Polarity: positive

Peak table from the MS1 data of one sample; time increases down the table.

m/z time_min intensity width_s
677.655 17.16 5.6e1 21
561.498 17.16 4.9e1 5
668.597 17.16 4.6e1 5
584.473 17.16 2.5e1 4
470.470 17.16 2.0e1 6
424.388 17.16 1.4e1 4
512.514 17.17 6.7e1 3
589.532 17.17 6.3e1 5
659.608 17.17 5.8e1 8
558.497 17.17 4.7e1 6
667.657 17.17 4.4e1 3
555.548 17.17 3.8e1 4
533.478 17.17 3.6e1 8
509.475 17.17 3.5e1 4
545.484 17.17 3.3e1 4
754.723 17.17 2.7e1 6
750.737 17.17 2.2e1 5
776.772 17.17 1.9e1 5
149.931 17.17 1.5e1 4
643.583 17.17 6.0e1 4
587.514 17.17 4.6e1 5
519.462 17.17 2.6e1 5
500.519 17.17 2.0e1 5
671.606 17.18 4.7e1 5
528.450 17.18 2.4e1 7
778.723 17.18 1.8e1 3
647.613 17.19 6.1e1 4
496.474 17.19 5.0e1 6
469.920 17.19 4.9e1 13
694.711 17.19 4.1e1 5
698.644 17.19 3.9e1 3
537.898 17.19 3.1e1 13
186.144 17.19 2.1e1 7
603.547 17.20 6.6e1 8
705.685 17.20 4.5e1 4
556.564 17.20 4.4e1 10
619.425 17.20 2.7e1 4
341.263 17.20 2.5e1 6
508.480 17.21 6.1e1 44
670.615 17.21 6.1e1 16
546.496 17.21 6.1e1 13
559.475 17.21 4.1e1 5
401.936 17.21 3.9e1 4
729.684 17.21 2.6e1 4
103.958 17.21 2.2e1 5
741.851 17.21 2.2e1 5
493.442 17.21 1.8e1 4
1074.713 17.21 1.4e1 5
700.655 17.22 6.2e1 16
645.596 17.22 6.0e1 3
770.846 17.22 5.3e1 5
714.676 17.22 5.0e1 8
712.643 17.22 3.6e1 6
555.445 17.22 2.5e1 6
495.469 17.22 2.3e1 7
704.693 17.23 5.6e1 11
572.511 17.23 4.9e1 2
720.727 17.23 4.7e1 3
549.509 17.23 4.5e1 4
669.596 17.23 3.6e1 6
514.525 17.23 3.1e1 7
708.722 17.23 2.7e1 6
486.492 17.23 2.3e1 4
107.965 17.23 2.3e1 11
727.663 17.23 2.3e1 4
598.813 17.23 1.6e1 6
615.547 17.23 5.9e1 21
718.700 17.23 4.9e1 7
537.905 17.23 2.5e1 6
462.840 17.23 1.9e1 5
945.823 17.23 1.7e1 7
615.557 17.24 4.8e1 5
802.782 17.24 3.8e1 6
692.694 17.25 6.2e1 5
575.518 17.25 5.6e1 7
657.590 17.25 5.3e1 5
482.455 17.25 5.2e1 7
680.686 17.25 4.9e1 4
716.671 17.25 4.7e1 4
530.451 17.25 3.5e1 5
527.529 17.25 3.4e1 4
682.595 17.25 3.4e1 3
809.832 17.25 2.5e1 7
713.679 17.25 2.2e1 10
747.516 17.26 4.4e1 6
441.294 17.26 4.1e1 8
480.443 17.26 3.6e1 13
701.391 17.27 6.8e1 3
642.585 17.27 6.0e1 4
753.412 17.27 6.0e1 6
766.541 17.27 4.2e1 5
469.920 17.27 3.8e1 3
1084.758 17.27 3.7e1 8
754.425 17.27 3.4e1 5
736.534 17.28 6.0e1 6
487.365 17.28 5.8e1 9
659.616 17.28 5.8e1 13
716.689 17.28 4.8e1 5
611.626 17.28 4.7e1 3
777.518 17.28 4.3e1 4
